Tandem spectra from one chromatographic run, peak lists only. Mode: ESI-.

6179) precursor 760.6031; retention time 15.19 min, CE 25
78.9169 [296] / 80.9154 [999] / 153.1972 [156] / 207.9456 [165] / 423.4382 [191] / 457.0109 [166] / 580.5718 [491] / 722.0478 [207]

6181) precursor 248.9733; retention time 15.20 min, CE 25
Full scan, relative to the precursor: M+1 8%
112.9844 [20] / 248.9731 [999]

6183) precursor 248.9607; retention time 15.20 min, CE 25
112.9843 [999]

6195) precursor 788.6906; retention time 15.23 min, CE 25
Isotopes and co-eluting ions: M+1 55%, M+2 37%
203.0648 [215] / 283.2642 [261] / 329.9332 [195] / 375.8123 [177] / 415.4560 [176] / 455.4219 [190] / 474.1674 [211] / 656.2049 [185] / 686.8405 [235] / 701.5208 [246] / 752.7188 [999]

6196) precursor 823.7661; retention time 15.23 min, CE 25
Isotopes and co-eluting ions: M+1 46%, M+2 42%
106.0844 [852] / 345.8972 [941] / 354.2525 [999] / 472.0702 [894] / 506.0477 [809] / 591.1986 [882]

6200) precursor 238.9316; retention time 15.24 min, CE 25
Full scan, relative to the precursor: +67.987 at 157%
102.9555 [999] / 112.9842 [73] / 181.8966 [56] / 195.1386 [125] / 207.1093 [56]

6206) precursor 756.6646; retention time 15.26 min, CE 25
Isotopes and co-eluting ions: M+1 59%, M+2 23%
99.9835 [567] / 455.1183 [534] / 547.4208 [643] / 720.6868 [999]

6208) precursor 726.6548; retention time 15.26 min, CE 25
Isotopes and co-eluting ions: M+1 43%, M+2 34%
114.8895 [799] / 153.1868 [772] / 321.1347 [999] / 577.7745 [951]

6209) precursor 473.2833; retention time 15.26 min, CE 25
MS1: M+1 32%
83.9281 [42] / 97.4766 [45] / 119.5924 [44] / 134.9090 [51] / 208.7101 [46] / 252.4987 [42] / 286.4665 [47] / 473.2821 [999]

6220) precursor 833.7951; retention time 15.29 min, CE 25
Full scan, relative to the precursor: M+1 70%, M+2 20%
139.8300 [522] / 259.2920 [575] / 281.2465 [675] / 297.0849 [558] / 746.7610 [999]

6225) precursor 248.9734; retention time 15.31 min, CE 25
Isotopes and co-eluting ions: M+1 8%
112.9844 [17] / 248.9731 [999]

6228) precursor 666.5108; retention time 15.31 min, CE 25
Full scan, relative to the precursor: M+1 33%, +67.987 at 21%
88.1225 [200] / 152.9950 [620] / 241.2171 [999] / 288.2923 [244] / 377.2099 [486] / 395.2234 [181] / 542.2493 [155]

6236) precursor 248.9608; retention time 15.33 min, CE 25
112.9844 [999]

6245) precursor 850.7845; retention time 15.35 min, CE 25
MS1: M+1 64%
306.9186 [260] / 326.0413 [237] / 393.1811 [235] / 580.5547 [999]

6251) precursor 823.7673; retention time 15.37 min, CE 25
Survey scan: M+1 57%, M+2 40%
308.9763 [823] / 345.8684 [730] / 635.6859 [818] / 686.3720 [999]

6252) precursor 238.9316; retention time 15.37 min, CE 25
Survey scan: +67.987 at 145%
75.0302 [50] / 102.9555 [999] / 112.9844 [65] / 195.1382 [114] / 223.0315 [58]

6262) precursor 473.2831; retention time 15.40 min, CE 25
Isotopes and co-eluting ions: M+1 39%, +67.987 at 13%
89.8839 [53] / 311.3087 [64] / 418.4974 [68] / 473.2820 [999]

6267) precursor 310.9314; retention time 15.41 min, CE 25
102.0713 [78] / 141.1090 [70] / 149.0960 [262] / 174.9553 [999] / 307.9415 [62]

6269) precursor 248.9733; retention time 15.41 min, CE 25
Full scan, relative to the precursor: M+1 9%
112.9843 [21] / 248.9731 [999]

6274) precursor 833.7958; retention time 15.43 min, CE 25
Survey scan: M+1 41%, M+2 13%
181.9992 [999] / 182.9996 [988] / 237.9875 [943] / 270.2943 [933] / 297.0699 [946]

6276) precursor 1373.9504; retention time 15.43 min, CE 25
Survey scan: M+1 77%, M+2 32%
78.9572 [332] / 83.0855 [226] / 85.8923 [260] / 147.1837 [266] / 152.9952 [913] / 227.2017 [669] / 253.2175 [999] / 281.2485 [873] / 1373.9565 [320]

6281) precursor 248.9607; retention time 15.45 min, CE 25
112.9844 [999]

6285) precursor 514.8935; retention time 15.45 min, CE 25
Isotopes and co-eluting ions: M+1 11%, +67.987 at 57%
87.6741 [184] / 97.4753 [328] / 97.4814 [371] / 141.5332 [173] / 152.3985 [157] / 174.9554 [999] / 242.9424 [451] / 465.9352 [237]

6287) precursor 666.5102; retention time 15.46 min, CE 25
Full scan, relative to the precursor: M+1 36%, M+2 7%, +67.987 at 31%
78.1043 [194] / 152.9950 [639] / 241.2174 [999] / 288.2920 [621] / 326.3563 [230] / 377.2107 [575] / 395.2213 [286] / 424.2884 [225] / 456.2363 [220] / 642.5327 [213]

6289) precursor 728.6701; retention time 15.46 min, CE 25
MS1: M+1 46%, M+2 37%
77.8766 [464] / 164.9188 [424] / 174.9875 [495] / 286.8163 [483] / 351.8510 [438] / 580.5298 [817] / 580.6109 [999] / 609.5740 [518]

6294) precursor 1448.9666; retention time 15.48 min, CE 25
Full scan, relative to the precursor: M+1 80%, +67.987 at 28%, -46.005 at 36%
180.1920 [339] / 235.8903 [367] / 253.2150 [618] / 270.3036 [351] / 279.2336 [718] / 281.2479 [999] / 345.7509 [335] / 359.8197 [359] / 457.0117 [359] / 531.2349 [386] / 801.1970 [393] / 935.4959 [458] / 1198.0033 [387] / 1448.9641 [639]

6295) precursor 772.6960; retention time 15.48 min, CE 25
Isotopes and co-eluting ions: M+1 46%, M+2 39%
78.3888 [842] / 97.4758 [972] / 97.4813 [914] / 120.9512 [782] / 242.8565 [999]

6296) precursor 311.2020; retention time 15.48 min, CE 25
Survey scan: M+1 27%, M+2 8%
149.0967 [188] / 174.9555 [315] / 179.0201 [42] / 203.9983 [39] / 311.1994 [999]

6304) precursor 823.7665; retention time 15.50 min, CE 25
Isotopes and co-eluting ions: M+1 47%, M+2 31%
265.0940 [813] / 343.8859 [919] / 434.1388 [945] / 507.8427 [899] / 536.4865 [895] / 700.3718 [981] / 730.7137 [999]

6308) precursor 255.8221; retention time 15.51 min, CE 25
119.9459 [50] / 219.8450 [999] / 230.2880 [63] / 255.8225 [66]

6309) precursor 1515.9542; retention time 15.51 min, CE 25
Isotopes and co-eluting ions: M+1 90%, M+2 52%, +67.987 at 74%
97.4756 [999] / 97.4814 [929] / 112.9778 [426] / 120.6523 [370] / 134.0920 [419] / 134.7404 [482] / 255.0911 [469] / 281.2493 [472] / 457.2616 [487] / 592.7859 [567] / 661.3073 [485] / 1447.9751 [532]

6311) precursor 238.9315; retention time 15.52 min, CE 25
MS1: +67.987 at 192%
102.9555 [999] / 110.8933 [59] / 112.9843 [100] / 195.1386 [115] / 201.7941 [64] / 223.0273 [151]

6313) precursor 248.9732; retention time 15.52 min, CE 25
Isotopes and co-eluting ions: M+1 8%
112.9843 [16] / 248.9731 [999]

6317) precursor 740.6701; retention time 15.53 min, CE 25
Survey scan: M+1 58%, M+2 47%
111.9513 [806] / 258.1676 [825] / 317.0835 [830] / 482.4234 [935] / 585.5834 [999]

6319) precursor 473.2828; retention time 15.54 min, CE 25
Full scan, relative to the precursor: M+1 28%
93.8953 [34] / 95.8451 [36] / 97.4780 [75] / 113.5501 [39] / 182.2694 [36] / 259.7952 [40] / 473.2818 [999]

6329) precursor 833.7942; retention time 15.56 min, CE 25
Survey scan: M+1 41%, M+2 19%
78.0928 [719] / 148.8318 [922] / 205.1759 [752] / 244.7609 [890] / 392.4492 [830] / 416.9826 [986] / 447.9604 [854] / 451.7663 [870] / 497.2049 [778] / 576.8856 [999] / 697.5676 [931] / 801.0455 [820]

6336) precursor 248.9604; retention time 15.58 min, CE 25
112.9844 [999]

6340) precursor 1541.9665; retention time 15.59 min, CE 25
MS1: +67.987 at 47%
85.4252 [134] / 97.4773 [999] / 109.6649 [144] / 112.4952 [148] / 117.6828 [164] / 118.2154 [149] / 348.6163 [155] / 555.7414 [169] / 703.6534 [157] / 890.7618 [184] / 1494.9192 [179]

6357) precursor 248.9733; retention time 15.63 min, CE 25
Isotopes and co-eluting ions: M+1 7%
112.9843 [19] / 248.9731 [999]

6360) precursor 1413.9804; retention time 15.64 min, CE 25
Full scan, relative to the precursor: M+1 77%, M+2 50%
78.9571 [408] / 97.0762 [185] / 100.0520 [167] / 118.0204 [183] / 132.8235 [180] / 152.9945 [945] / 253.2171 [836] / 267.2330 [557] / 279.2328 [226] / 281.2509 [999] / 331.9594 [193] / 389.2067 [280] / 417.2414 [343] / 571.8497 [181] / 671.4667 [334] / 685.4786 [286] / 691.2711 [178] / 740.0480 [189] / 1070.2013 [224]

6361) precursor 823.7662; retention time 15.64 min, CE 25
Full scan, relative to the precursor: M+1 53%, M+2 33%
103.9936 [715] / 198.8127 [720] / 287.9095 [792] / 348.1908 [776] / 588.4492 [999] / 802.0839 [950]

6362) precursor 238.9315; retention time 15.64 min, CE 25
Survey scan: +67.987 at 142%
102.9555 [999] / 112.9843 [85] / 195.1387 [112]

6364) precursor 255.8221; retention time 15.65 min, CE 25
97.4775 [119] / 114.2069 [54] / 119.9451 [65] / 199.5252 [48] / 219.8450 [999]

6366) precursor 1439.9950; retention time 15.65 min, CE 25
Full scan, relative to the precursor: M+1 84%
78.9569 [332] / 152.9948 [999] / 267.2328 [745] / 279.2329 [865] / 281.2481 [830] / 403.2254 [477] / 580.5783 [789] / 590.4926 [208] / 697.4863 [238] / 943.6938 [248]

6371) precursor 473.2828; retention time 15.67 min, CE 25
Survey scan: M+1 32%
91.4617 [43] / 97.4749 [221] / 97.4821 [155] / 105.8436 [36] / 248.1896 [39] / 473.2823 [999]

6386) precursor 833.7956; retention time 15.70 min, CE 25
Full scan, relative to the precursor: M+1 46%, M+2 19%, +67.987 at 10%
80.9146 [604] / 86.4072 [308] / 91.1301 [289] / 97.4786 [999] / 154.2928 [386] / 185.6626 [366] / 275.7311 [349] / 374.9829 [357]

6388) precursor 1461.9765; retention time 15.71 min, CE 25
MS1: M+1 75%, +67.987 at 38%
170.1875 [477] / 238.1796 [370] / 259.7593 [494] / 281.2493 [599] / 343.1397 [430] / 398.9677 [420] / 455.1469 [401] / 580.6035 [999] / 580.6832 [508] / 652.6946 [380] / 907.2883 [525] / 1019.0828 [491] / 1234.0770 [487] / 1287.6301 [496]

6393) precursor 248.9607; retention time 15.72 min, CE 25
112.9843 [999]

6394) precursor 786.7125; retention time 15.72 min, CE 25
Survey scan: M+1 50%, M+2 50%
76.4881 [767] / 78.9169 [913] / 100.7953 [974] / 189.4355 [853] / 361.6389 [829] / 786.7061 [999]

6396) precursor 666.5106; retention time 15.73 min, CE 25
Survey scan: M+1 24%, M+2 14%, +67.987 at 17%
78.9573 [279] / 89.0316 [142] / 152.9951 [531] / 159.0264 [167] / 173.0325 [129] / 241.2168 [999] / 288.2933 [349] / 289.1609 [143] / 377.2110 [375] / 395.2184 [217] / 408.2159 [159] / 564.2452 [158] / 666.5084 [310]

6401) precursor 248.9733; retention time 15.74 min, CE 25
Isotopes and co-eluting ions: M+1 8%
112.9844 [23] / 248.9732 [999]

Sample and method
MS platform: Thermo Q Exactive Orbitrap
Sample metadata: run type: pooled QC; method: negative ion mode; sample source: Renal cancer cells (RCC4) Factor Value[Ion; material: Renal cancer cells (RCC4)
Study: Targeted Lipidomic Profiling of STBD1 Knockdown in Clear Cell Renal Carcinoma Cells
